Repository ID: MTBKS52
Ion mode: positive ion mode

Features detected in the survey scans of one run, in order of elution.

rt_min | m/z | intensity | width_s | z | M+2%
16.46 | 616.589 | 6.4e1 | 12 | - | -
16.46 | 650.649 | 4.3e1 | 6 | - | -
16.46 | 609.622 | 4.3e1 | 4 | - | -
16.46 | 658.639 | 4.1e1 | 3 | - | -
16.46 | 623.636 | 4.1e1 | 7 | - | -
16.46 | 664.684 | 4.0e1 | 5 | - | -
16.46 | 619.595 | 3.9e1 | 5 | - | -
16.46 | 676.677 | 3.8e1 | 6 | - | -
16.46 | 702.694 | 2.6e1 | 5 | - | -
16.46 | 651.666 | 2.6e1 | 13 | - | -
16.46 | 566.889 | 2.5e1 | 6 | - | -
16.46 | 362.931 | 3.8e1 | 11 | - | -
16.46 | 672.659 | 3.8e1 | 6 | - | -
16.46 | 565.546 | 3.5e1 | 4 | - | -
16.46 | 184.987 | 2.8e1 | 5 | - | -
16.46 | 702.870 | 2.3e1 | 3 | - | -
16.46 | 186.155 | 2.0e1 | 3 | - | -
16.47 | 749.539 | 7.9e1 | 5 | - | -
16.47 | 560.525 | 4.7e1 | 7 | - | -
16.47 | 498.902 | 3.5e1 | 13 | - | -
16.47 | 140.997 | 3.4e1 | 11 | - | -
16.47 | 542.571 | 2.3e1 | 4 | - | -
16.48 | 564.552 | 8.3e1 | 19 | - | -
16.48 | 622.633 | 7.2e1 | 19 | - | -
16.48 | 576.555 | 6.9e1 | 3 | - | -
16.48 | 406.336 | 6.2e1 | 4 | - | -
16.48 | 524.530 | 5.1e1 | 3 | - | -
16.48 | 674.660 | 3.9e1 | 15 | - | -
16.48 | 546.502 | 3.5e1 | 10 | - | -
16.48 | 744.606 | 3.3e1 | 6 | - | -
16.48 | 139.986 | 2.3e1 | 8 | - | -
16.48 | 468.459 | 1.8e1 | 5 | - | -
16.49 | 604.585 | 8.2e1 | 12 | - | -
16.49 | 624.647 | 4.6e1 | 5 | - | -
16.49 | 642.602 | 3.8e1 | 9 | - | -
16.49 | 399.309 | 2.9e1 | 3 | - | -
16.49 | 707.498 | 1.9e1 | 4 | - | -
16.50 | 397.326 | 7.7e1 | 6 | 1 | -
16.50 | 593.589 | 4.9e1 | 3 | - | -
16.50 | 498.509 | 3.5e1 | 4 | - | -
16.50 | 645.613 | 3.2e1 | 3 | - | -
16.50 | 617.594 | 2.4e1 | 5 | - | -
16.50 | 559.507 | 2.2e1 | 3 | - | -
16.50 | 751.542 | 2.2e1 | 5 | - | -
16.51 | 705.511 | 7.8e1 | 5 | - | -
16.51 | 632.608 | 6.7e1 | 4 | 1 | -
16.51 | 565.550 | 4.5e1 | 19 | - | -
16.51 | 186.149 | 1.8e1 | 6 | - | -
16.51 | 656.578 | 4.1e1 | 7 | - | -
16.51 | 607.602 | 4.0e1 | 13 | - | -
16.51 | 628.588 | 3.9e1 | 3 | - | -
16.51 | 494.473 | 2.8e1 | 6 | - | -
16.51 | 443.347 | 2.6e1 | 4 | - | -
16.52 | 647.634 | 3.2e1 | 13 | - | -
16.52 | 484.492 | 2.6e1 | 9 | - | -
16.52 | 103.957 | 2.6e1 | 12 | - | -
16.52 | 129.988 | 2.4e1 | 8 | - | -
16.52 | 687.688 | 1.9e1 | 4 | - | -
16.53 | 550.530 | 5.8e1 | 6 | - | -
16.53 | 146.982 | 4.6e1 | 27 | - | -
16.53 | 595.599 | 4.2e1 | 11 | - | -
16.53 | 520.496 | 3.8e1 | 3 | - | -
16.53 | 570.594 | 3.0e1 | 5 | - | -
16.53 | 470.482 | 1.9e1 | 6 | - | -
16.54 | 661.492 | 6.7e1 | 3 | - | -
16.54 | 550.537 | 6.7e1 | 13 | 1 | -
16.54 | 605.591 | 4.6e1 | 13 | - | -
16.54 | 591.567 | 4.4e1 | 15 | - | -
16.54 | 569.584 | 3.3e1 | 7 | - | -
16.54 | 649.652 | 3.2e1 | 5 | - | -
16.54 | 514.531 | 2.2e1 | 3 | - | -
16.55 | 588.542 | 4.7e1 | 4 | - | -
16.55 | 103.957 | 2.6e1 | 12 | - | -
16.55 | 401.934 | 2.2e1 | 4 | - | -
16.55 | 684.659 | 1.9e1 | 4 | - | -
16.56 | 582.600 | 6.9e1 | 4 | - | -
16.56 | 406.333 | 6.4e1 | 18 | - | -
16.56 | 929.233 | 5.1e1 | 6 | - | -
16.56 | 603.570 | 3.4e1 | 6 | - | -
16.56 | 184.991 | 3.2e1 | 5 | - | -
16.56 | 129.993 | 2.6e1 | 6 | - | -
16.56 | 523.509 | 2.2e1 | 3 | - | -
16.57 | 157.085 | 6.5e1 | 24 | - | -
16.57 | 579.558 | 4.2e1 | 6 | - | -
16.57 | 553.555 | 3.5e1 | 4 | - | -
16.57 | 482.469 | 2.9e1 | 10 | - | -
16.57 | 770.855 | 2.2e1 | 6 | - | -
16.57 | 932.220 | 2.1e1 | 5 | - | -
16.57 | 561.514 | 1.8e1 | 6 | - | -
16.57 | 283.218 | 1.7e1 | 4 | - | -
16.57 | 617.465 | 7.1e1 | 4 | - | -
16.57 | 265.963 | 4.5e1 | 7 | - | -
16.57 | 569.590 | 2.8e1 | 8 | - | -
16.58 | 554.568 | 6.2e1 | 13 | - | -
16.58 | 600.561 | 3.5e1 | 6 | - | -
16.58 | 930.252 | 3.3e1 | 5 | - | -
16.58 | 631.582 | 2.9e1 | 7 | - | -
16.58 | 704.724 | 2.3e1 | 6 | - | -
16.58 | 500.531 | 1.8e1 | 3 | - | -
16.59 | 548.517 | 5.5e1 | 18 | - | -
16.59 | 566.899 | 3.8e1 | 12 | - | -
16.59 | 638.662 | 3.8e1 | 6 | - | -
16.59 | 664.676 | 3.4e1 | 8 | - | -
16.59 | 633.624 | 2.7e1 | 4 | - | -
16.59 | 528.558 | 2.6e1 | 6 | - | -
16.59 | 513.523 | 2.0e1 | 6 | - | -
16.59 | 492.463 | 1.9e1 | 4 | - | -
16.59 | 547.506 | 1.7e1 | 12 | - | -
16.60 | 630.601 | 6.6e1 | 11 | - | -
16.60 | 621.620 | 3.9e1 | 5 | - | -
16.60 | 662.658 | 3.8e1 | 3 | - | -
16.60 | 672.630 | 3.0e1 | 8 | - | -
16.60 | 525.522 | 2.8e1 | 14 | - | -
16.60 | 544.493 | 2.7e1 | 6 | - | -
16.60 | 535.512 | 2.2e1 | 7 | - | -
16.61 | 157.082 | 5.3e1 | 4 | - | -
16.61 | 494.479 | 3.1e1 | 4 | - | -
16.62 | 575.406 | 2.6e1 | 5 | - | -
16.62 | 555.576 | 2.6e1 | 4 | - | -
16.62 | 383.280 | 2.0e1 | 3 | - | -
16.62 | 490.439 | 1.8e1 | 4 | - | -
16.62 | 716.707 | 1.8e1 | 5 | - | -
16.62 | 712.665 | 1.7e1 | 8 | - | -
16.62 | 529.406 | 7.2e1 | 5 | - | -
16.62 | 650.653 | 4.8e1 | 10 | - | -
16.62 | 534.507 | 4.8e1 | 3 | - | -
16.62 | 510.501 | 4.6e1 | 8 | - | -
16.62 | 581.572 | 4.2e1 | 6 | - | -
16.62 | 482.475 | 3.1e1 | 8 | - | -
16.62 | 567.577 | 3.1e1 | 6 | - | -
16.62 | 597.603 | 2.7e1 | 5 | - | -
16.62 | 685.422 | 1.8e1 | 4 | - | -
16.63 | 628.195 | 8.1e1 | 10 | 1 | -
16.63 | 590.569 | 7.9e1 | 14 | - | -
16.63 | 485.380 | 6.8e1 | 3 | 1 | -
16.63 | 602.559 | 4.3e1 | 5 | - | -
16.63 | 487.370 | 3.2e1 | 6 | - | -
16.63 | 690.695 | 2.8e1 | 10 | - | -
16.63 | 143.068 | 2.3e1 | 6 | - | -
16.63 | 341.269 | 1.8e1 | 8 | - | -
16.63 | 537.926 | 1.8e1 | 4 | - | -
16.63 | 656.218 | 1.7e1 | 4 | - | -
16.64 | 640.213 | 6.8e1 | 7 | 1 | -
16.64 | 397.329 | 5.4e1 | 4 | - | -
16.64 | 688.678 | 2.9e1 | 5 | - | -
16.65 | 540.545 | 6.6e1 | 12 | - | -
16.65 | 560.519 | 4.4e1 | 6 | - | -
16.65 | 512.520 | 4.3e1 | 9 | - | -
16.65 | 617.575 | 3.9e1 | 4 | - | -
16.65 | 660.654 | 3.6e1 | 8 | - | -
16.65 | 539.539 | 2.9e1 | 3 | - | -
16.65 | 563.531 | 2.6e1 | 3 | - | -
16.65 | 702.862 | 2.6e1 | 5 | - | -
16.65 | 542.567 | 1.9e1 | 8 | - | -
16.66 | 596.606 | 6.5e1 | 7 | - | -
16.66 | 441.351 | 5.5e1 | 8 | - | -
16.66 | 654.209 | 3.8e1 | 5 | - | -
16.66 | 487.370 | 3.2e1 | 6 | - | -
16.66 | 469.924 | 2.3e1 | 8 | - | -
16.66 | 129.988 | 2.2e1 | 17 | - | -
16.66 | 593.159 | 2.0e1 | 3 | - | -
16.67 | 540.557 | 5.0e1 | 5 | - | -
16.67 | 526.539 | 4.1e1 | 3 | - | -
16.67 | 531.394 | 2.5e1 | 4 | - | -
16.67 | 661.643 | 2.2e1 | 3 | - | -
16.68 | 574.529 | 4.6e1 | 4 | - | -
16.68 | 805.551 | 4.4e1 | 3 | - | -
16.68 | 634.879 | 2.9e1 | 9 | - | -
16.68 | 651.657 | 2.5e1 | 5 | - | -
16.68 | 588.542 | 5.5e1 | 16 | - | -
16.68 | 520.486 | 4.4e1 | 9 | - | -
16.68 | 167.034 | 2.7e1 | 3 | - | -
16.68 | 482.469 | 2.3e1 | 3 | - | -
16.69 | 783.576 | 5.7e1 | 4 | - | -
16.69 | 624.642 | 5.3e1 | 5 | - | -
16.69 | 595.589 | 4.1e1 | 2 | - | -
16.69 | 102.080 | 2.3e1 | 2 | - | -
16.70 | 621.613 | 3.9e1 | 4 | - | -
16.70 | 702.878 | 2.8e1 | 10 | - | -
16.71 | 631.113 | 6.1e1 | 4 | 2 | -
16.71 | 662.662 | 4.8e1 | 6 | - | -
16.71 | 534.499 | 4.4e1 | 5 | - | -
16.71 | 633.126 | 4.1e1 | 4 | - | -
16.71 | 553.551 | 3.5e1 | 6 | - | -
16.71 | 546.497 | 3.1e1 | 4 | - | -
16.71 | 603.562 | 2.4e1 | 3 | - | -
16.71 | 684.646 | 2.1e1 | 3 | - | -
16.71 | 668.619 | 2.1e1 | 5 | - | -
16.72 | 583.600 | 2.6e1 | 4 | - | -
16.72 | 494.470 | 2.2e1 | 4 | - | -
16.73 | 509.485 | 2.3e1 | 3 | - | -
16.73 | 700.664 | 1.7e1 | 4 | - | -
16.73 | 600.540 | 3.4e1 | 5 | - | -
16.73 | 838.838 | 2.2e1 | 4 | - | -
16.74 | 538.537 | 6.7e1 | 4 | - | -
16.74 | 554.561 | 5.8e1 | 8 | - | -
16.74 | 593.581 | 4.8e1 | 9 | - | -
16.74 | 577.556 | 3.4e1 | 7 | - | -
16.74 | 649.648 | 2.8e1 | 8 | - | -
16.74 | 561.503 | 2.3e1 | 4 | - | -
